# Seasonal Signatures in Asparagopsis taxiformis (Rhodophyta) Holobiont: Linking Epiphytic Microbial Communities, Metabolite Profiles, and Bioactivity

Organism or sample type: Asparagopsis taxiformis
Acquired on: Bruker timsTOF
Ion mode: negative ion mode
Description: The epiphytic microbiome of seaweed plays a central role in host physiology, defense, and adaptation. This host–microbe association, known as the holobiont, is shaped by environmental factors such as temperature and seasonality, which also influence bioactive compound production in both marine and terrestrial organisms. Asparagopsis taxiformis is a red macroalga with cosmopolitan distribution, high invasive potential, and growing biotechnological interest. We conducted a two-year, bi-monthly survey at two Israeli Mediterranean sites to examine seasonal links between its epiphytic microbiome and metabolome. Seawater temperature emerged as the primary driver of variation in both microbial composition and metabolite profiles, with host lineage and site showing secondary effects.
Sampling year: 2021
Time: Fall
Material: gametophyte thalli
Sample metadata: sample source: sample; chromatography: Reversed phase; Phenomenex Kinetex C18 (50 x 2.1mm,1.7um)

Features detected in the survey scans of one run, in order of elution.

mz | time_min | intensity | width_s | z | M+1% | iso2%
625.505 | 10.40 | 2.0e3 | 36 | - | - | -
514.362 | 10.40 | 1.2e3 | 9 | - | - | -
735.447 | 10.43 | 2.0e3 | 34 | - | - | -
533.304 | 10.43 | 1.9e3 | 8 | - | - | -
367.262 | 10.43 | 1.7e3 | 63 | - | - | -
171.103 | 10.46 | 1.9e3 | 65 | - | - | -
528.450 | 10.46 | 1.3e3 | 15 | - | - | -
347.298 | 10.49 | 1.3e3 | 24 | - | - | -
665.489 | 10.53 | 2.0e3 | 88 | - | - | -
666.539 | 10.53 | 1.5e3 | 47 | - | - | -
662.327 | 10.56 | 2.0e3 | 8 | - | - | -
777.551 | 10.56 | 1.6e3 | 7 | - | - | -
653.536 | 10.56 | 1.1e3 | 28 | - | - | -
695.474 | 10.59 | 2.0e3 | 30 | - | - | -
366.268 | 10.59 | 1.4e3 | 21 | - | - | -
357.014 | 10.59 | 1.2e3 | 9 | - | - | -
571.220 | 10.62 | 2.0e3 | 19 | - | - | -
607.456 | 10.62 | 1.8e3 | 15 | - | - | -
277.182 | 10.62 | 1.5e3 | 23 | - | - | -
523.338 | 10.62 | 1.3e3 | 48 | - | - | -
769.485 | 10.62 | 1.2e3 | 19 | - | - | -
890.693 | 10.62 | 1.2e3 | 21 | - | - | -
655.506 | 10.62 | 1.1e3 | 30 | - | - | -
408.349 | 10.65 | 1.8e3 | 7 | - | - | -
710.265 | 10.65 | 1.7e3 | 23 | - | - | -
294.180 | 10.65 | 1.7e3 | 63 | - | - | -
844.685 | 10.65 | 1.3e3 | 17 | - | - | -
721.299 | 10.68 | 1.8e3 | 7 | - | - | -
663.520 | 10.68 | 1.7e3 | 19 | - | - | -
487.401 | 10.68 | 1.5e3 | 44 | - | - | -
904.709 | 10.68 | 1.4e3 | 19 | - | - | -
715.424 | 10.68 | 1.4e3 | 15 | - | - | -
760.619 | 10.71 | 2.1e3 | 77 | - | - | -
517.282 | 10.71 | 1.9e3 | 48 | - | - | -
420.153 | 10.71 | 1.5e3 | 39 | - | - | -
736.529 | 10.71 | 1.4e3 | 24 | - | - | -
731.628 | 10.74 | 2.0e3 | 51 | - | - | -
591.430 | 10.74 | 2.0e3 | 55 | - | - | -
609.438 | 10.74 | 1.9e3 | 11 | - | - | -
614.358 | 10.74 | 1.9e3 | 78 | - | - | -
606.448 | 10.74 | 1.8e3 | 37 | - | - | -
487.269 | 10.74 | 1.8e3 | 74 | - | - | -
753.494 | 10.74 | 1.7e3 | 17 | - | - | -
487.363 | 10.74 | 1.6e3 | 38 | - | - | -
421.281 | 10.74 | 1.6e3 | 42 | - | - | -
353.343 | 10.74 | 1.5e3 | 9 | - | - | -
539.391 | 10.74 | 1.4e3 | 41 | - | - | -
671.431 | 10.74 | 1.4e3 | 11 | - | - | -
555.310 | 10.74 | 1.2e3 | 13 | - | - | -
275.055 | 10.74 | 1.1e3 | 17 | - | - | -
569.284 | 10.78 | 2.1e3 | 62 | - | - | -
196.843 | 10.78 | 2.0e3 | 51 | - | - | -
703.540 | 10.78 | 1.8e3 | 30 | - | - | -
100.926 | 10.78 | 1.8e3 | 19 | - | - | -
691.520 | 10.78 | 1.7e3 | 49 | - | - | -
468.234 | 10.78 | 1.5e3 | 34 | - | - | -
653.358 | 10.78 | 1.3e3 | 11 | - | - | -
725.454 | 10.78 | 1.3e3 | 40 | - | - | -
129.056 | 10.81 | 1.9e3 | 72 | - | - | -
657.334 | 10.81 | 1.7e3 | 47 | - | - | -
115.076 | 10.81 | 1.5e3 | 29 | - | - | -
678.278 | 10.81 | 1.5e3 | 17 | - | - | -
683.421 | 10.81 | 1.2e3 | 18 | - | - | -
121.030 | 10.84 | 2.1e3 | 54 | - | - | -
503.374 | 10.84 | 2.1e3 | 21 | - | - | -
174.077 | 10.84 | 2.0e3 | 50 | - | - | -
171.139 | 10.84 | 1.9e3 | 65 | - | - | -
253.093 | 10.84 | 1.9e3 | 45 | - | - | -
502.419 | 10.84 | 1.8e3 | 57 | - | - | -
489.358 | 10.84 | 1.6e3 | 13 | - | - | -
671.296 | 10.84 | 1.6e3 | 31 | - | - | -
425.185 | 10.87 | 2.1e3 | 68 | - | - | -
721.500 | 10.87 | 2.1e3 | 41 | - | - | -
719.989 | 10.87 | 2.0e3 | 11 | - | - | -
718.728 | 10.87 | 1.9e3 | 9 | 3 | 108 | -
531.372 | 10.87 | 1.9e3 | 78 | - | - | -
611.453 | 10.87 | 1.8e3 | 17 | - | - | -
618.281 | 10.87 | 1.8e3 | 9 | - | - | -
720.119 | 10.87 | 1.8e3 | 11 | 3 | 77 | -
670.605 | 10.87 | 1.7e3 | 25 | - | - | -
765.556 | 10.87 | 1.6e3 | 29 | - | - | -
435.297 | 10.87 | 1.6e3 | 23 | - | - | -
359.262 | 10.87 | 1.6e3 | 31 | - | - | -
720.232 | 10.87 | 1.4e3 | 9 | - | - | -
671.349 | 10.87 | 1.3e3 | 29 | - | - | -
410.266 | 10.87 | 1.2e3 | 40 | - | - | -
308.197 | 10.87 | 1.2e3 | 15 | - | - | -
732.591 | 10.90 | 2.1e3 | 18 | - | - | -
718.759 | 10.90 | 2.1e3 | 11 | 3 | 122 | -
625.399 | 10.90 | 1.9e3 | 33 | - | - | -
720.020 | 10.90 | 1.8e3 | 11 | - | - | -
718.526 | 10.90 | 1.8e3 | 11 | 3 | 129 | -
749.541 | 10.90 | 1.8e3 | 46 | - | - | -
755.426 | 10.90 | 1.8e3 | 29 | - | - | -
645.513 | 10.90 | 1.8e3 | 44 | - | - | -
145.033 | 10.90 | 1.4e3 | 33 | - | - | -
419.303 | 10.90 | 1.3e3 | 27 | - | - | -
824.526 | 10.90 | 1.3e3 | 11 | - | - | -
718.484 | 10.90 | 1.2e3 | 8 | - | - | -
821.543 | 10.93 | 2.2e3 | 72 | 1 | 57 | -
779.572 | 10.93 | 2.0e3 | 35 | - | - | -
528.451 | 10.93 | 1.9e3 | 31 | - | - | -
433.263 | 10.93 | 1.8e3 | 75 | - | - | -
723.497 | 10.93 | 1.7e3 | 24 | - | - | -
469.390 | 10.93 | 1.3e3 | 17 | - | - | -
612.385 | 10.96 | 1.5e3 | 33 | - | - | -
473.281 | 10.96 | 1.3e3 | 26 | - | - | -
325.184 | 10.96 | 1.1e3 | 20 | - | - | -
582.359 | 11.00 | 1.7e3 | 54 | - | - | -
601.355 | 11.00 | 1.5e3 | 45 | - | - | -
789.671 | 11.00 | 1.3e3 | 19 | - | - | -
290.776 | 11.02 | 1.3e3 | 18 | - | - | -
722.423 | 11.06 | 1.9e3 | 21 | - | - | -
791.543 | 11.08 | 2.1e3 | 141 | - | - | -
644.548 | 11.08 | 2.0e3 | 14 | - | - | -
663.519 | 11.08 | 1.5e3 | 17 | - | - | -
714.624 | 11.08 | 1.3e3 | 14 | - | - | -
658.563 | 11.08 | 1.2e3 | 9 | - | - | -
123.902 | 11.11 | 1.4e3 | 46 | - | - | -
817.595 | 11.11 | 1.2e3 | 21 | - | - | -
423.421 | 11.11 | 1.1e3 | 15 | - | - | -
721.469 | 11.14 | 2.0e3 | 11 | - | - | -
700.608 | 11.14 | 1.7e3 | 24 | - | - | -
733.465 | 11.14 | 1.5e3 | 15 | - | - | -
311.169 | 11.14 | 1.1e3 | 10 | - | - | -
302.987 | 11.17 | 1.8e3 | 8 | - | - | -
591.464 | 11.17 | 1.6e3 | 26 | - | - | -
605.478 | 11.17 | 1.5e3 | 55 | - | - | -
320.998 | 11.17 | 1.5e3 | 10 | - | - | -
187.877 | 11.17 | 1.4e3 | 23 | - | - | -
101.934 | 11.20 | 1.7e3 | 69 | - | - | -
292.892 | 11.20 | 1.7e3 | 12 | - | - | -
637.506 | 11.20 | 1.2e3 | 15 | - | - | -
778.485 | 11.22 | 2.0e3 | 24 | - | - | -
838.505 | 11.22 | 1.9e3 | 23 | - | - | -
824.490 | 11.22 | 1.9e3 | 18 | - | - | -
736.529 | 11.22 | 1.7e3 | 22 | - | - | -
814.462 | 11.24 | 1.7e3 | 18 | - | - | -
813.573 | 11.24 | 1.5e3 | 8 | - | - | -
461.348 | 11.29 | 2.0e3 | 20 | - | - | -
850.506 | 11.31 | 1.9e3 | 29 | - | - | -
332.295 | 11.33 | 1.9e3 | 8 | - | - | -
505.389 | 11.33 | 1.6e3 | 9 | - | - | -
666.303 | 11.33 | 1.6e3 | 6 | - | - | -
379.321 | 11.33 | 1.2e3 | 8 | - | - | -
864.521 | 11.37 | 2.1e3 | 38 | - | - | -
134.865 | 11.43 | 1.1e3 | 21 | - | - | -
719.453 | 11.46 | 1.6e3 | 7 | - | - | -
804.500 | 11.48 | 1.9e3 | 51 | - | - | -
841.480 | 11.53 | 1.5e3 | 18 | - | - | -
316.890 | 11.57 | 1.8e3 | 18 | - | - | -
314.894 | 11.57 | 1.3e3 | 9 | - | - | -
842.483 | 11.59 | 1.6e3 | 48 | - | - | -
256.923 | 11.59 | 1.2e3 | 7 | - | - | -
290.903 | 11.61 | 1.4e3 | 10 | - | - | -
234.921 | 11.63 | 2.0e3 | 24 | - | - | -
156.943 | 11.65 | 2.1e3 | 15 | - | - | -
174.954 | 11.65 | 1.9e3 | 17 | - | - | -
216.854 | 11.67 | 2.1e3 | 31 | - | - | -
356.848 | 11.67 | 2.1e3 | 18 | - | - | -
380.848 | 11.67 | 1.7e3 | 10 | - | - | -
119.924 | 11.67 | 1.5e3 | 8 | - | - | -
438.818 | 11.67 | 1.4e3 | 5 | - | - | -
382.842 | 11.69 | 2.1e3 | 9 | - | - | -
418.811 | 11.69 | 1.9e3 | 8 | - | - | -
201.893 | 11.69 | 1.9e3 | 11 | - | - | -
511.182 | 11.69 | 1.6e3 | 8 | - | - | -
322.877 | 11.69 | 1.5e3 | 6 | - | - | -
160.935 | 11.71 | 1.7e3 | 8 | - | - | -
420.972 | 11.71 | 1.5e3 | 5 | - | - | -
384.836 | 11.71 | 1.4e3 | 10 | - | - | -
242.904 | 11.71 | 1.4e3 | 6 | - | - | -
303.036 | 11.73 | 1.3e3 | 9 | - | - | -
813.572 | 11.75 | 1.5e3 | 21 | - | - | -
196.869 | 11.84 | 1.6e3 | 7 | - | - | -
288.888 | 11.87 | 1.8e3 | 14 | - | - | -
119.947 | 11.87 | 1.6e3 | 14 | - | - | -
410.823 | 11.87 | 1.4e3 | 10 | - | - | -
429.213 | 11.92 | 1.5e3 | 12 | - | - | -
368.836 | 11.92 | 1.2e3 | 10 | - | - | -
120.949 | 11.94 | 1.6e3 | 10 | - | - | -
237.871 | 12.05 | 2.0e3 | 12 | - | - | -
840.700 | 12.05 | 1.6e3 | 25 | - | - | -
758.753 | 12.05 | 1.4e3 | 19 | - | - | -
162.893 | 12.07 | 2.0e3 | 18 | - | - | -
646.786 | 12.09 | 1.7e3 | 22 | - | - | -
242.873 | 12.09 | 1.3e3 | 7 | - | - | -
204.971 | 12.11 | 2.0e3 | 118 | - | - | -
238.870 | 12.11 | 1.8e3 | 13 | - | - | -
160.893 | 12.11 | 1.7e3 | 6 | - | - | -
362.891 | 12.11 | 1.2e3 | 7 | - | - | -
540.820 | 12.13 | 2.0e3 | 47 | - | - | -
273.883 | 12.13 | 1.0e3 | 14 | - | - | -
428.858 | 12.15 | 1.7e3 | 17 | - | - | -
652.789 | 12.15 | 1.6e3 | 20 | - | - | -
734.736 | 12.15 | 1.4e3 | 17 | - | - | -
335.900 | 12.15 | 1.4e3 | 19 | - | - | -
693.763 | 12.17 | 1.3e3 | 18 | - | - | -
673.766 | 12.19 | 1.8e3 | 16 | - | - | -
381.876 | 12.19 | 1.8e3 | 12 | - | - | -
